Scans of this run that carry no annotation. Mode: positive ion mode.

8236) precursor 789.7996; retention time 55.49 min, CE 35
Mass           Intensity %
-----------------------------
268.2394       35.9
312.3191       11.0
521.4845       23.2
535.2296       18.3
605.8763       8.2
640.9737       13.1
745.3870       38.5
754.1887       14.5
762.0478       24.1
766.4490       50.7
771.3593       100.0
772.4652       83.8

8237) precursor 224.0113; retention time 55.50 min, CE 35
Mass           Intensity %
-----------------------------
153.0828       11.7
165.0336       4.7
182.9632       100.0
200.8786       9.0
205.0891       7.5
207.1587       23.4
208.0229       21.5
208.9861       7.2

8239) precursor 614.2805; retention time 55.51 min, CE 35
Mass           Intensity %
-----------------------------
265.2639       6.2
284.1700       11.1
369.4130       8.8
411.2478       10.5
413.3822       10.7
437.4915       9.1
463.2538       10.7
478.1094       9.3
481.5252       7.3
485.6620       11.5
508.0737       6.8
511.4763       6.1
540.9310       10.0
567.9910       15.3
595.7631       64.4
596.6288       100.0
597.4014       42.9
604.3792       10.8

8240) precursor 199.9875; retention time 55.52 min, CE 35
Mass           Intensity %
-----------------------------
158.9216       100.0

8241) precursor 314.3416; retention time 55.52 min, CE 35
Mass           Intensity %
-----------------------------
272.9803       8.4
296.3429       100.0

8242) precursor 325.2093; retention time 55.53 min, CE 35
Mass           Intensity %
-----------------------------
212.1000       5.1
268.1525       100.0
269.2589       86.8
307.1227       14.5

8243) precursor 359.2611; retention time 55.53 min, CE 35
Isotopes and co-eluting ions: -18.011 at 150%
Mass           Intensity %
-----------------------------
106.0484       10.2
313.3018       4.4
323.3245       9.0
341.3813       100.0

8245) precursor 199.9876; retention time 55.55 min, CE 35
Mass           Intensity %
-----------------------------
158.8971       100.0

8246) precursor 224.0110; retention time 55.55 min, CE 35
Mass           Intensity %
-----------------------------
151.9914       7.9
153.0804       13.0
182.8570       100.0
200.8232       11.0
205.1602       11.3
206.1162       7.8
207.0376       19.9
208.1157       27.1
209.0134       4.3

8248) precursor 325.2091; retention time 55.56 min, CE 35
Mass           Intensity %
-----------------------------
212.1589       4.2
268.1787       100.0
269.1794       87.4
307.2218       14.1

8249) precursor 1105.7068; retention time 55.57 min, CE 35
Mass           Intensity %
-----------------------------
309.1899       58.3
1061.4816      63.5
1067.6364      63.0
1081.9641      29.0
1087.4470      70.8
1088.7809      100.0

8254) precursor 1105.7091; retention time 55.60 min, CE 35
Mass           Intensity %
-----------------------------
913.4757       22.3
937.4919       66.4
971.7866       47.8
1024.9003      95.0
1063.0140      46.6
1086.8180      100.0
1097.5049      79.8

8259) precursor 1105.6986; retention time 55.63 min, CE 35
Mass           Intensity %
-----------------------------
349.2688       22.1
952.3729       35.0
1009.2262      35.0
1018.6967      100.0
1043.7683      70.3
1047.6171      23.8
1064.5974      46.2
1088.0715      22.2
1091.4795      36.7

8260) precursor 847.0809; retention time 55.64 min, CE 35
Mass           Intensity %
-----------------------------
265.2672       20.3
309.1875       33.4
369.3896       15.2
491.3153       37.0
521.2792       18.5
549.2304       100.0
553.4680       53.7
596.4993       39.6
664.0948       28.6
729.4833       54.3
776.0007       40.8
800.3055       14.5
810.2449       38.2
819.1804       12.9
828.5963       69.5
831.0207       29.3

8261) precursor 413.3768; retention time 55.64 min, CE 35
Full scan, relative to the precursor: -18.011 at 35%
Mass           Intensity %
-----------------------------
201.1404       5.0
241.0967       4.2
273.2562       7.0
301.2655       26.0
339.3838       4.3
367.3476       9.1
371.7110       11.8
377.4335       6.2
385.4462       6.7
395.3858       100.0
396.3539       4.5
410.7500       4.4

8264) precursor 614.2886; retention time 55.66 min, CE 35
Mass           Intensity %
-----------------------------
359.0992       11.3
395.2562       10.4
407.3987       9.5
461.0567       11.2
508.2220       12.6
521.1501       14.7
538.2803       14.4
540.4159       14.4
551.1998       13.5
554.5513       12.2
557.9340       29.6
561.1714       10.9
568.1122       14.8
569.1119       31.8
572.6601       11.5
578.3942       23.6
595.9894       100.0
597.4465       20.1

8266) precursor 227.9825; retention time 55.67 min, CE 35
Mass           Intensity %
-----------------------------
186.9205       100.0
209.0527       4.5
210.1565       4.7

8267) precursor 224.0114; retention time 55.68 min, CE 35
Mass           Intensity %
-----------------------------
152.9913       8.9
182.9924       100.0
195.1230       5.2
200.9316       10.2
205.0661       6.8
207.0535       36.1
208.0947       24.0
209.0517       4.3

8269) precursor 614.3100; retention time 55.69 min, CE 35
Mass           Intensity %
-----------------------------
206.2626       12.4
260.9685       11.4
287.0630       12.6
307.3812       76.8
355.2771       18.9
405.4547       11.8
463.3815       17.0
471.6832       17.4
507.5193       12.4
508.3428       10.0
534.6749       14.7
540.0808       16.6
560.2409       14.5
568.1684       46.3
577.6587       31.8
580.8710       15.7
596.1846       100.0
597.2125       72.8

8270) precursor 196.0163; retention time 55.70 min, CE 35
Mass           Intensity %
-----------------------------
113.1270       4.3
133.0364       4.6
135.0864       4.1
138.0007       95.6
139.0190       18.2
151.9819       5.3
154.8521       100.0
177.1350       11.2
178.1387       9.8
184.1163       18.1

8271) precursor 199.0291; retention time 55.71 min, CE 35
Mass           Intensity %
-----------------------------
69.0989        11.0
72.0107        4.1
81.0885        11.5
86.0111        6.0
93.0855        14.0
95.0730        15.4
97.0029        22.2
100.0630       7.1
107.0842       14.0
111.1467       14.1
113.9605       9.7
121.0666       13.3
125.0099       7.5
157.9146       100.0
163.1448       5.8
171.1601       4.3
180.1808       4.8
181.1436       8.4

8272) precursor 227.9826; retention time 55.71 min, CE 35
Mass           Intensity %
-----------------------------
186.8722       100.0
210.0482       7.6

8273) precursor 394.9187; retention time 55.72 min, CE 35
Mass           Intensity %
-----------------------------
173.0908       4.6
264.7509       9.7
290.9648       6.4
297.1295       9.4
306.1160       4.7
309.3772       7.3
321.3444       4.1
335.3737       6.3
337.2542       4.9
348.6930       5.2
352.0395       5.2
354.1068       8.9
358.4054       6.7
359.3041       4.3
376.3420       42.1
377.2981       100.0
381.2912       4.3

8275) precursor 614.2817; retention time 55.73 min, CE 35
Mass           Intensity %
-----------------------------
258.0415       7.7
307.3818       10.1
392.6638       9.5
420.1547       8.1
427.6796       10.4
464.1879       15.5
477.9427       7.9
521.2830       7.7
552.8170       8.6
553.9381       10.0
557.6472       22.0
573.0198       17.7
577.6434       17.9
578.6994       10.4
595.3491       55.2
596.2974       100.0
597.2289       67.9
598.7239       9.2

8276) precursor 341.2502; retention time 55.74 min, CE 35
Mass           Intensity %
-----------------------------
323.2615       100.0

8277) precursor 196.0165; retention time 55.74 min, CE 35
Mass           Intensity %
-----------------------------
133.0518       8.5
138.0344       98.6
139.1149       17.3
151.1322       5.3
152.0194       5.6
154.9336       100.0
172.8380       9.2
175.2202       6.8
177.0694       12.2
178.1368       24.1

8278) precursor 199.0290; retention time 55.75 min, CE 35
Mass           Intensity %
-----------------------------
67.0568        5.2
68.9166        15.9
72.0576        5.3
79.0162        6.0
81.0604        13.9
82.9891        27.9
85.9470        5.0
93.0923        12.4
95.0544        13.3
97.1255        19.3
100.0666       9.4
107.0949       14.9
110.9974       15.9
114.0970       8.5
121.1132       18.7
157.9052       100.0
171.0035       5.6
181.1313       7.9

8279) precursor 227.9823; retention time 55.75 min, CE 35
Mass           Intensity %
-----------------------------
186.9134       100.0
210.1899       11.3

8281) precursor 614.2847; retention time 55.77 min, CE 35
Mass           Intensity %
-----------------------------
219.0269       7.0
313.2122       13.2
353.2684       8.1
462.7875       32.4
484.5558       7.4
497.8492       13.0
513.0279       11.4
521.3194       9.0
524.5494       11.5
543.1901       10.9
555.5278       7.5
568.2288       9.9
569.5911       11.4
570.4645       12.1
578.2903       19.1
596.2247       100.0
597.1785       67.9
611.8084       11.8

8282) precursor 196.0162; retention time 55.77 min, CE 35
Mass           Intensity %
-----------------------------
123.8546       6.4
137.9996       94.4
139.0720       19.0
151.9410       16.1
152.9323       5.1
154.8452       100.0
172.8940       5.7
177.0601       12.9
178.1633       16.8
184.2260       10.3

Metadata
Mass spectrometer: LTQ-FT (Thermo Fisher Scientific)
Run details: a blank or control run
Title: LC-MS analysis of parsley
Accession: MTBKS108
